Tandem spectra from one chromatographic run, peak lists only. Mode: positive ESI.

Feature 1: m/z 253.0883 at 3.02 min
195.0359	100
116.9683	69
59.0631	35
253.0903	11
134.9787	6
88.9371	3

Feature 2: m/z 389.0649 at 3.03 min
195.0361	100
116.9688	29
371.0555	26
389.0663	8

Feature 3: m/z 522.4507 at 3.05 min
522.4542	100
487.4073	77
184.0719	61
505.4106	42
469.4016	40
505.4361	36
100.1157	14
401.9712	12
357.2812	11
239.2043	9
393.0808	9
195.0439	8
487.4472	6
449.1264	6
145.0993	5
464.3835	3
399.3285	3
104.1057	2

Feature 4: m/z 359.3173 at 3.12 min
342.0982	100
341.3077	37
238.9987	24
359.3188	19
342.1162	18
298.9772	16
217.0320	12
85.0665	12
299.0968	11
136.9308	10
299.0144	9
217.0123	8
195.0351	8
299.0289	6
91.0651	6
59.0623	5
268.9608	5
342.3179	5
247.0889	5
298.9355	5
299.1285	4
116.9713	3

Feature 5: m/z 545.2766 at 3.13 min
435.1689	100
229.0022	34
545.2771	33
183.0419	16
379.1048	7
165.0317	4

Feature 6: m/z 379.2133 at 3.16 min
214.9569	100
149.0210	39
258.9879	32
280.0930	26
256.9871	25
217.0166	20
196.9475	16
257.9654	14
216.9543	13
361.3242	13
258.9528	13
280.1062	11
154.9383	11
361.3685	9
232.9696	7
214.8701	7
149.0328	5
113.1343	5
379.2086	4
256.9588	4
185.1691	3

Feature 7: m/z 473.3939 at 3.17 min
195.0349	100
279.0935	74
88.0761	46
116.9649	33
237.0945	22
413.2968	21
413.0487	16
293.0197	9
59.0636	6
295.1919	4
237.0838	4
232.9814	4

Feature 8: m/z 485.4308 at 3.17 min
485.4237	100
100.1135	96
326.1718	25
172.9780	4

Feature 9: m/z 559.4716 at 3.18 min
559.4694	100
411.3395	11
541.4706	7
523.4442	5
376.1011	3
541.4493	3
227.0594	3
59.0616	2
281.1961	1
213.1657	1

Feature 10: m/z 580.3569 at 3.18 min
195.0359	100
580.3489	26
562.4835	13
580.3638	7
116.9673	6
563.4898	5
59.0593	3

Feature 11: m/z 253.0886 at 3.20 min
195.0361	100
116.9684	69
59.0629	36
253.0899	13
134.9779	6
88.9371	4

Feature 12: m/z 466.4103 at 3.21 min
449.3833	100
466.4080	52
406.2299	26
449.1829	16
133.0865	10
239.1400	7
294.3160	6
405.2302	6
89.0602	6
403.3787	5
71.0853	4
239.1551	4
229.1150	4
117.0102	3

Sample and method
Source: Homo sapiens
Run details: method: positive mode QTOF; clinical group: bipolar disorder (type I); material: fasted plasma
Dataset: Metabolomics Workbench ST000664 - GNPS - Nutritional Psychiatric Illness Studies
